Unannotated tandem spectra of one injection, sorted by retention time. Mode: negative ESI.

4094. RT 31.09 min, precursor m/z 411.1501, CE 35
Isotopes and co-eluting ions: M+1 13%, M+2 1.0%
strong (>30%): 175.0035 235.0830 349.2069 351.1726 393.1662 394.2239
medium (5-30%): 157.0107 160.9736 236.1452 352.2871

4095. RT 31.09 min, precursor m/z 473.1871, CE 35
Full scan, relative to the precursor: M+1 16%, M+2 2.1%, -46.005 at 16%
strong (>30%): 427.3268 428.2870
medium (5-30%): 456.2283
weak (<5%): 411.2394

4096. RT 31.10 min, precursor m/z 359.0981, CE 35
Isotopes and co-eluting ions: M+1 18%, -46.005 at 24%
strong (>30%): 313.1462
medium (5-30%): 341.2049
weak (<5%): 195.0275

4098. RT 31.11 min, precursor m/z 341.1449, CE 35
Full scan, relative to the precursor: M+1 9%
strong (>30%): 179.0475 295.1837 297.1080
medium (5-30%): 131.1408 160.9363 209.0716 239.2652 321.9290 323.0197 324.1578

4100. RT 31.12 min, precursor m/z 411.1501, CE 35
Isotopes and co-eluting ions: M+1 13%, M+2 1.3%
strong (>30%): 174.9878 235.1457 351.2013 393.2219 394.2549
medium (5-30%): 156.9274 160.9234 236.1774 349.1627 352.3005

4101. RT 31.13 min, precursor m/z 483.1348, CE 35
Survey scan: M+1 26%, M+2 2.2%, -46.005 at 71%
strong (>30%): 439.2495

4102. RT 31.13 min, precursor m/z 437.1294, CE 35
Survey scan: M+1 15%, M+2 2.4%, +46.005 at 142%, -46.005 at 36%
strong (>30%): 391.1909
medium (5-30%): 349.2327

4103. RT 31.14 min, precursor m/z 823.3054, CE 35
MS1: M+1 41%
strong (>30%): 411.3467
medium (5-30%): 355.2141 507.1273 631.4308 685.3146 739.5366 778.4253 779.1893 804.2128
weak (<5%): 347.0166

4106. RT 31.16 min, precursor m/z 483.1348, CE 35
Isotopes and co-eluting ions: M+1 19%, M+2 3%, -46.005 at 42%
strong (>30%): 439.2425

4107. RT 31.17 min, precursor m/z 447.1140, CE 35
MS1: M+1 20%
strong (>30%): 151.9625 163.0545 178.9889 271.1442 315.1734
medium (5-30%): 177.0442 207.0081 297.1680 403.1535 429.2487

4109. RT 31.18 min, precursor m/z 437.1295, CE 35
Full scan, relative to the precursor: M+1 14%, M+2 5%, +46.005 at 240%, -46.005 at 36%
strong (>30%): 391.2584
medium (5-30%): 349.1050

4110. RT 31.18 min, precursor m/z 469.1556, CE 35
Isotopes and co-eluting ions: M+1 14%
strong (>30%): 425.1887 451.3454
medium (5-30%): 157.0060 304.2122 337.0601 365.2366 409.2352 423.1838 433.3910 450.3271

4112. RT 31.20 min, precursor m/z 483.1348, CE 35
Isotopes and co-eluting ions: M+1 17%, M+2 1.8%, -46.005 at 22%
strong (>30%): 439.2027

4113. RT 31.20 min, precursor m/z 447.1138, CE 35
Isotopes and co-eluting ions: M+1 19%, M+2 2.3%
strong (>30%): 151.9749 162.9870 178.9945 271.1552 315.2211
medium (5-30%): 161.0129 177.0498 207.0967 297.0749 403.2267

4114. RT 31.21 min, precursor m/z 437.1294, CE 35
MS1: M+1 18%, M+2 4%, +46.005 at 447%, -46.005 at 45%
strong (>30%): 391.1852
medium (5-30%): 349.0781

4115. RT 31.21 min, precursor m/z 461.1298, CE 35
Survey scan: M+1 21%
strong (>30%): 337.1232 355.0997
medium (5-30%): 193.0092

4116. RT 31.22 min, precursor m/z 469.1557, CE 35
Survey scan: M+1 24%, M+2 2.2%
strong (>30%): 425.1802 451.4067
medium (5-30%): 174.8885 337.2581 365.2913 377.2119 383.2368 422.8107 423.4663 433.5034

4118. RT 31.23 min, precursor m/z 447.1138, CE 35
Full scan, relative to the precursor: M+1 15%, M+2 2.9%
strong (>30%): 152.0440 162.9671 271.1450 315.1960
medium (5-30%): 151.1216 161.0806 177.0701 179.0596 207.0929 429.1715

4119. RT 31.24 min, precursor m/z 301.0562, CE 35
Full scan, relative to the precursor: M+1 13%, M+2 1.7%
strong (>30%): 167.9563 168.9235 283.1378
medium (5-30%): 125.0025 167.1524 257.1105
weak (<5%): 211.0550

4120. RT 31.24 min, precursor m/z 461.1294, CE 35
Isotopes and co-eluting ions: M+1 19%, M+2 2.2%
strong (>30%): 337.2061 355.1212
medium (5-30%): 193.0632

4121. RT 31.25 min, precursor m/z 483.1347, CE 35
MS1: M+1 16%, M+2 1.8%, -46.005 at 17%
strong (>30%): 439.2356 440.2680

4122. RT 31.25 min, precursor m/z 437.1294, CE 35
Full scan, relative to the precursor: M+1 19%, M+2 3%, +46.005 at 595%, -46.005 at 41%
strong (>30%): 335.1486 392.2262 421.2344
medium (5-30%): 174.9616 221.1623 353.2087 379.2004 393.2596 395.1388 397.1293

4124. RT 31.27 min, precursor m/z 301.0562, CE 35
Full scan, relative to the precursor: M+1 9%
strong (>30%): 167.9540 168.9648 283.0834
medium (5-30%): 124.9365 149.9398 166.9838 257.0550

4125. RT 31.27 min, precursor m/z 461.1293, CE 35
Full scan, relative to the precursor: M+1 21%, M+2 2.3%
strong (>30%): 337.1753 355.0870
medium (5-30%): 193.0495

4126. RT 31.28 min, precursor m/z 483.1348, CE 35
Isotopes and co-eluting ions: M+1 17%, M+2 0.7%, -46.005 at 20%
strong (>30%): 439.2475 440.3109
weak (<5%): 275.1410

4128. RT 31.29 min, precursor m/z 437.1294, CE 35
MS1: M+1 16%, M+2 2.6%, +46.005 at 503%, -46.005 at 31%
strong (>30%): 335.2516 379.1365 392.1948 421.2518
medium (5-30%): 175.0643 195.0255 221.1045 353.1640 393.2013 397.1712

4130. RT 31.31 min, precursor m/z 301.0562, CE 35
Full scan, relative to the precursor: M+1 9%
strong (>30%): 167.9924 169.0620 283.1644
medium (5-30%): 124.9947 211.1116 257.1193
weak (<5%): 150.0572

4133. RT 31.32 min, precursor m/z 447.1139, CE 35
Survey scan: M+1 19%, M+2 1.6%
strong (>30%): 152.0292 162.9778 271.1985 315.1635
medium (5-30%): 161.0426 176.9367 179.1003 206.9643 297.0560 403.3072

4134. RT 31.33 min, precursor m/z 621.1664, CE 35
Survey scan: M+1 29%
strong (>30%): 577.3658
weak (<5%): 573.3454

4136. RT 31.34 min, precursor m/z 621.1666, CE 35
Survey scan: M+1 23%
strong (>30%): 577.3262

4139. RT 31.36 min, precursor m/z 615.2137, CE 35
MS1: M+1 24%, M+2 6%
strong (>30%): 200.9699 407.2462 435.4421 439.3965 571.1360 573.4921
medium (5-30%): 269.1413 495.2170 555.0607 596.5711

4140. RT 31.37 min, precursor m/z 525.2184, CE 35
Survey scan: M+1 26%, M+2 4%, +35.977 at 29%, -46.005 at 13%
strong (>30%): 479.1860
medium (5-30%): 231.9740 345.3260 349.3812 363.2032 439.0431 453.3964 481.2479 507.0567 507.7748

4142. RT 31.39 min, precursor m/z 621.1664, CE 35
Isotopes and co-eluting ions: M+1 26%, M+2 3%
strong (>30%): 577.2333

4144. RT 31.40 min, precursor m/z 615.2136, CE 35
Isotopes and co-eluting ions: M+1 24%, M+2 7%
strong (>30%): 407.1434 501.3351 571.3592 573.2498 579.3444 596.4246 597.3290
medium (5-30%): 315.0734 489.5857 528.4736

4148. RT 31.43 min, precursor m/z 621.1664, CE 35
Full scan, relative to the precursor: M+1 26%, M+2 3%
strong (>30%): 577.3518 578.3224
medium (5-30%): 573.3582 574.3602

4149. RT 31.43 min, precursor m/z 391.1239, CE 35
strong (>30%): 259.1290 345.2484
medium (5-30%): 125.0022 160.9226 233.1025 293.1300
weak (<5%): 178.9793

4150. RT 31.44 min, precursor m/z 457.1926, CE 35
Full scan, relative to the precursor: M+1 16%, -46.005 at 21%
strong (>30%): 411.2342
medium (5-30%): 342.3163

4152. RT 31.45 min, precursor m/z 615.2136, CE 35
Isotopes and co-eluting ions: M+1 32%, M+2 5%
strong (>30%): 377.1406 439.3030 508.9702 555.2243 571.4370 573.2390 596.4362 597.4171
medium (5-30%): 499.4516 569.3544

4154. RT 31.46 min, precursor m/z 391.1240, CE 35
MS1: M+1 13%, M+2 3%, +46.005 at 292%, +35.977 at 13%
strong (>30%): 161.0122 259.0785 345.1371
medium (5-30%): 191.0907 233.0184 293.0945
weak (<5%): 124.9649 178.9847

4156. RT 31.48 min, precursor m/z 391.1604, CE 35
strong (>30%): 259.0784 345.1988
medium (5-30%): 161.0162 178.9896 233.0974 293.1111
weak (<5%): 125.0216

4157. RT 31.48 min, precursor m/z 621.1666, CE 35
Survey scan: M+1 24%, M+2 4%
strong (>30%): 577.2612 578.3781
medium (5-30%): 573.2601 574.2006

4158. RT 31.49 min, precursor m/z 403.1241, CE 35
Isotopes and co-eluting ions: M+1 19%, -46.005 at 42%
strong (>30%): 195.0561 315.2217 357.1575 359.0277 373.0163 385.2663
medium (5-30%): 197.0905 223.1570 365.3314 367.3171

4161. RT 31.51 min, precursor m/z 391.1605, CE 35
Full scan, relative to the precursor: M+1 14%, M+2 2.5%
strong (>30%): 259.1431 345.1965
medium (5-30%): 124.9803 160.9491 178.9943 233.1487 293.1172
weak (<5%): 149.0042

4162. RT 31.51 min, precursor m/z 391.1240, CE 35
strong (>30%): 259.0664 345.1351
medium (5-30%): 161.0108 233.1080 293.1858
weak (<5%): 124.9997 148.8747 179.0628 306.1249

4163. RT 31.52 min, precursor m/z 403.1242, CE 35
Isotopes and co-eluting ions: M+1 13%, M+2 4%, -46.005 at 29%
strong (>30%): 223.0988 241.1345 357.2088 365.1855 385.0912
medium (5-30%): 195.0992 237.0444 306.9833 315.2190 359.2022

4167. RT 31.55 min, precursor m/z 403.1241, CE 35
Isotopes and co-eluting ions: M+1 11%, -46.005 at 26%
strong (>30%): 315.1978 357.1260 385.2339
medium (5-30%): 195.0762 241.2425 319.1841 341.3159 359.0408 365.4095 367.0257

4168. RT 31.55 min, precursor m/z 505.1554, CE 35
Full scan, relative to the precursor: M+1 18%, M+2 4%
strong (>30%): 193.0758 315.2502 329.1906 399.2777 445.3352 461.2442 487.3675
medium (5-30%): 175.0973 387.2657 473.2744

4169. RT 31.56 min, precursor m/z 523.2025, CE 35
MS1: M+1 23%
strong (>30%): 361.1984 477.3755
medium (5-30%): 407.3857 433.2779 437.2282 463.1285 476.7629 479.1534 487.2348 505.2436

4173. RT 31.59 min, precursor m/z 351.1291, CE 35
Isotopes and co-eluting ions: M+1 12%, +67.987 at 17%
strong (>30%): 189.0331
medium (5-30%): 171.0301 213.1060 231.1308 289.2230 291.1938 305.0995 333.1875
weak (<5%): 126.8848 261.0132

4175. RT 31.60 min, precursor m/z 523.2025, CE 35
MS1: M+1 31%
strong (>30%): 477.3126
medium (5-30%): 361.2369 463.0421 465.1646 479.0149 485.4434 505.3686
weak (<5%): 437.0765

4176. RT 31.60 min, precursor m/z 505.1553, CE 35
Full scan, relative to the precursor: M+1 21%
strong (>30%): 174.8404 315.1716 445.2849 461.1584 469.3041 487.2873
medium (5-30%): 341.2357 399.0677 459.1403 486.4976

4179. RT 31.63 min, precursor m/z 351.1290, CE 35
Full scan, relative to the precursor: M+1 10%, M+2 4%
strong (>30%): 189.0409
medium (5-30%): 171.0554 231.1521 289.1418 291.1635 333.1552
weak (<5%): 127.1037 261.1280

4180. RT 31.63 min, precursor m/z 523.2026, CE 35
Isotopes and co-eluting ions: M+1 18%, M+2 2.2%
strong (>30%): 477.3104
medium (5-30%): 505.2396

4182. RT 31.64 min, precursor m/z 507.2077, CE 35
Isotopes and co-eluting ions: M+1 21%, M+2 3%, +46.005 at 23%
strong (>30%): 461.2574
medium (5-30%): 387.1453
weak (<5%): 489.2127

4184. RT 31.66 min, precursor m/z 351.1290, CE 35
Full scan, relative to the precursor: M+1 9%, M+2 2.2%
strong (>30%): 189.0839
medium (5-30%): 231.0718 289.1119 291.1418 333.0732
weak (<5%): 127.1075 185.1418 306.9934

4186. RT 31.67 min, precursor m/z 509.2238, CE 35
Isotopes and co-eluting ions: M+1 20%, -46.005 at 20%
strong (>30%): 463.2597
medium (5-30%): 449.2709
weak (<5%): 491.1857

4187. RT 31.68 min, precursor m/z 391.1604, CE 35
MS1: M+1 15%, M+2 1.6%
strong (>30%): 308.2028 346.2469
medium (5-30%): 161.0876 179.1252 345.1988
weak (<5%): 272.1576

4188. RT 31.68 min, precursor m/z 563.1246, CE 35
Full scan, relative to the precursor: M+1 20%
strong (>30%): 519.3032
medium (5-30%): 517.3712
weak (<5%): 387.2363

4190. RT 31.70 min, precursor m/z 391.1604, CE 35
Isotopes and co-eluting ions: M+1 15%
strong (>30%): 308.0921 346.2332
medium (5-30%): 160.9983 345.3117
weak (<5%): 260.1068

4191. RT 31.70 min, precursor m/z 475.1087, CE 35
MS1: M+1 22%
strong (>30%): 369.2671 431.2207
medium (5-30%): 373.3481 429.2459
weak (<5%): 357.4062 387.2254 457.2433

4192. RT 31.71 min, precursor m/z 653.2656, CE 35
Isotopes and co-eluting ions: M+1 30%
strong (>30%): 423.0195 461.1569 535.4118 609.2308 620.0640 635.3943
medium (5-30%): 415.3250 463.2027 519.4026 562.9522

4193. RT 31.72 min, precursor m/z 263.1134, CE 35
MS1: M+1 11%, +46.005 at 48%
strong (>30%): 203.1531 217.1244 245.2131
medium (5-30%): 145.1290 159.0199 161.1582 189.0681 219.2214 227.2392 232.9435

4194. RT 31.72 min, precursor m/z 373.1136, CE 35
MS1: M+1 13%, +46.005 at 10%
strong (>30%): 193.0106
medium (5-30%): 177.9126 210.9922

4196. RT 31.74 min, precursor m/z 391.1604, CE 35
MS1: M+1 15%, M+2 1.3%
strong (>30%): 308.1771 346.1704
medium (5-30%): 160.9775 345.2189 348.1188
weak (<5%): 290.1671 374.2053

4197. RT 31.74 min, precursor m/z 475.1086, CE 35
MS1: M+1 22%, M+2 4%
strong (>30%): 431.2684
medium (5-30%): 369.1817 373.0156 387.2202 415.3229 429.3292 457.1518

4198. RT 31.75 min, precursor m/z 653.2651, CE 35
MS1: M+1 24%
strong (>30%): 431.1074 447.1470 609.2233 635.2440
medium (5-30%): 313.1305 522.9114 533.1655 535.1577 606.6078 617.1317

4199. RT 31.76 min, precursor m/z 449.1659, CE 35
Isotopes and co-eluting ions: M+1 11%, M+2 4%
strong (>30%): 385.2712 403.3385 405.1689
medium (5-30%): 179.0893 241.1536 317.2495 329.2794 350.9782 402.4346 431.2256

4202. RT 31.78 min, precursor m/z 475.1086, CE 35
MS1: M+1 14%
strong (>30%): 431.2198
medium (5-30%): 369.2160 429.0240 457.3662
weak (<5%): 295.0721 389.2155 413.3597

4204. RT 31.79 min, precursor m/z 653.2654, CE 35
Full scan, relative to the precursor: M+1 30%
strong (>30%): 357.2772 447.4795 491.3506 517.1500 537.4854 566.2111 579.1511 609.3950 635.4883 644.5631

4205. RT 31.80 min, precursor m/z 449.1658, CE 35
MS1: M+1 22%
strong (>30%): 385.1829 403.2403 405.2541
medium (5-30%): 241.1022 267.1820 269.2198 287.0339 329.1887 351.0938 431.1692

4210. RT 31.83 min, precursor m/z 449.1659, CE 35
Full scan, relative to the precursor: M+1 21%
strong (>30%): 385.2029 403.2356 405.1797
medium (5-30%): 205.0345 241.1683 329.2083 345.2842 351.2616 359.2700 431.0970

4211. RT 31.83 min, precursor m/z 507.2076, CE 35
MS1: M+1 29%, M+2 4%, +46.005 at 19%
strong (>30%): 461.3294

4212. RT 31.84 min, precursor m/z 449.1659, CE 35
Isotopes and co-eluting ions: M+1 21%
strong (>30%): 405.0907
medium (5-30%): 335.2906 345.2316 433.2725

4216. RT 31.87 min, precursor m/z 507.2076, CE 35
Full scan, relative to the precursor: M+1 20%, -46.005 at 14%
strong (>30%): 461.2384

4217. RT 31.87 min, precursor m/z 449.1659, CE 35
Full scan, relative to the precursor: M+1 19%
strong (>30%): 405.0809
medium (5-30%): 335.2347 345.1979 433.2743

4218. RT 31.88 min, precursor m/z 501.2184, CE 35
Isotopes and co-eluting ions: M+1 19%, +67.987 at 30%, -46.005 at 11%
strong (>30%): 455.2731

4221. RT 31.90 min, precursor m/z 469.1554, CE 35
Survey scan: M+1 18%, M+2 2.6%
strong (>30%): 293.2051 337.2174 409.3382 423.3296 425.2537 451.3276
medium (5-30%): 161.0951 175.1730 232.9861 307.1637

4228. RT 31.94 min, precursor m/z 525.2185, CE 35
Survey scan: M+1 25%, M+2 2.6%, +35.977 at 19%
strong (>30%): 479.3194 507.3268
medium (5-30%): 174.9428 187.1302 335.1528 337.2626 349.3344 445.3069 465.2977 489.3253

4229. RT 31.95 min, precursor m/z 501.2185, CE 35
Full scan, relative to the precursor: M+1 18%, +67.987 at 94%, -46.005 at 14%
strong (>30%): 455.3200

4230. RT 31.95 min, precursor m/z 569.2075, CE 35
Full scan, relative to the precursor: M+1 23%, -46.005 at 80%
strong (>30%): 407.2900 447.1838 479.3158 523.1041 525.0262 551.1890
medium (5-30%): 389.4166 443.3167 449.3657 483.1577

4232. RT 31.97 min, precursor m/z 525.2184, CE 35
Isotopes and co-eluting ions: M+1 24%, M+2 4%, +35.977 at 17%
strong (>30%): 174.9532 335.0720 465.2756 479.3226 507.3958
medium (5-30%): 349.2667 360.9963 363.2662 405.1672 481.1821

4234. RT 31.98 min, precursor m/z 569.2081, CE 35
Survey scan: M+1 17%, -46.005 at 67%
strong (>30%): 389.3831 407.1705 419.4832 446.9959 478.7977 481.7976 523.1674 525.1534 539.5222 551.1331

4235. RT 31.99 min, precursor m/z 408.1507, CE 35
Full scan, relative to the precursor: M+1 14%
strong (>30%): 272.2154 308.0585 384.9715 390.2872
medium (5-30%): 178.9134 188.1114 254.1954 326.1990 370.4328 389.6674

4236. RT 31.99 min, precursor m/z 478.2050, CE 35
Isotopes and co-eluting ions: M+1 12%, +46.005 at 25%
strong (>30%): 419.2409

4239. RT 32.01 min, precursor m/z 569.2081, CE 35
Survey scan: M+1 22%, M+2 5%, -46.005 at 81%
strong (>30%): 447.0762 523.1885 525.3307 551.3007
medium (5-30%): 184.9516 407.4216 410.2493 447.8283 479.4788 481.2191

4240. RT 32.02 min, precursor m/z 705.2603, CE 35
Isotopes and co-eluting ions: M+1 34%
strong (>30%): 359.2084
medium (5-30%): 500.1835 617.5479 661.1896 686.8625
weak (<5%): 529.4793

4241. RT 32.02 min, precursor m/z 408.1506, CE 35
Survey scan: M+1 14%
strong (>30%): 227.0332 228.1791 243.2388 244.0712 254.0667 290.2658 308.2560 312.0713 389.4514 390.3105

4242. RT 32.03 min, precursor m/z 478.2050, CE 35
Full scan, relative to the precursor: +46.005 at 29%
strong (>30%): 419.2338

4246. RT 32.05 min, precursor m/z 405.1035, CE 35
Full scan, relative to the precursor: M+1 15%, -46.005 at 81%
strong (>30%): 345.2220
medium (5-30%): 221.0500 240.9827 315.1053 343.3122 361.2256 363.2746 383.7836 387.3372
weak (<5%): 183.1237

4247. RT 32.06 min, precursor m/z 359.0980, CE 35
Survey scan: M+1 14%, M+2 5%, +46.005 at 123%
strong (>30%): 197.0038

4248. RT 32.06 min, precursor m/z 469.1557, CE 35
strong (>30%): 175.0352 293.2375 337.2319 409.2691 423.1878 425.2875 451.2623
medium (5-30%): 160.9815 193.0516 450.3255

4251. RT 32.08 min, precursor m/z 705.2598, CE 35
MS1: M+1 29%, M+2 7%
strong (>30%): 359.1805
medium (5-30%): 196.9546

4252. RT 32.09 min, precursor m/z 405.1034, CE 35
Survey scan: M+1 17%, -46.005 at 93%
strong (>30%): 345.2345
medium (5-30%): 241.0852 249.1147 311.1531 363.2571 369.1064 387.2849 388.1165
weak (<5%): 221.1414 267.1967

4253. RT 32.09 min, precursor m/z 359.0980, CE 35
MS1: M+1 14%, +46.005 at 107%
strong (>30%): 197.0137
weak (<5%): 182.0303

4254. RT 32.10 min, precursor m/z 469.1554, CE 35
strong (>30%): 293.1931 337.2090 409.2328 423.3924 425.1674 451.3275
medium (5-30%): 161.0423 295.3535 307.2164 450.1444

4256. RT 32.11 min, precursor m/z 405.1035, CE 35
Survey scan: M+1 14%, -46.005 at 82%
strong (>30%): 345.3066 363.2247
medium (5-30%): 241.0230 270.9364 337.1840 343.2142 359.1293 361.2335 387.3061 388.1949

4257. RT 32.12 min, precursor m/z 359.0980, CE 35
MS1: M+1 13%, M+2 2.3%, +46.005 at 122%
strong (>30%): 196.9892

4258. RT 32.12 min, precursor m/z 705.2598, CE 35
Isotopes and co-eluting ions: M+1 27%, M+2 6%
strong (>30%): 359.1738 360.2422
medium (5-30%): 481.9273 660.4531 662.0547 687.4653 688.4168
weak (<5%): 541.9684 545.9658 671.3613

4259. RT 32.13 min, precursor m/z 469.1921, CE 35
strong (>30%): 337.2785 423.3173 425.2430
medium (5-30%): 160.9454 175.0011 293.3209 295.9943 307.1756 409.2162 451.2815

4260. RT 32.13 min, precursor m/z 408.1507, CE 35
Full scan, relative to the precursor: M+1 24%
strong (>30%): 227.0706 243.1446 244.1107 285.2884 364.2752
medium (5-30%): 147.8977 320.3420 362.2914 363.1752 389.3628

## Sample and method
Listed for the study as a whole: Petroselinum crispum, blank sample
Acquired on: LTQ-FT (Thermo Fisher Scientific)
Sample: cultivar: Paramount; tissue: shoot; treatment: cultivation shelf grown, 34S labeled; organism: Petroselinum crispum
Data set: LC-MS analysis of parsley
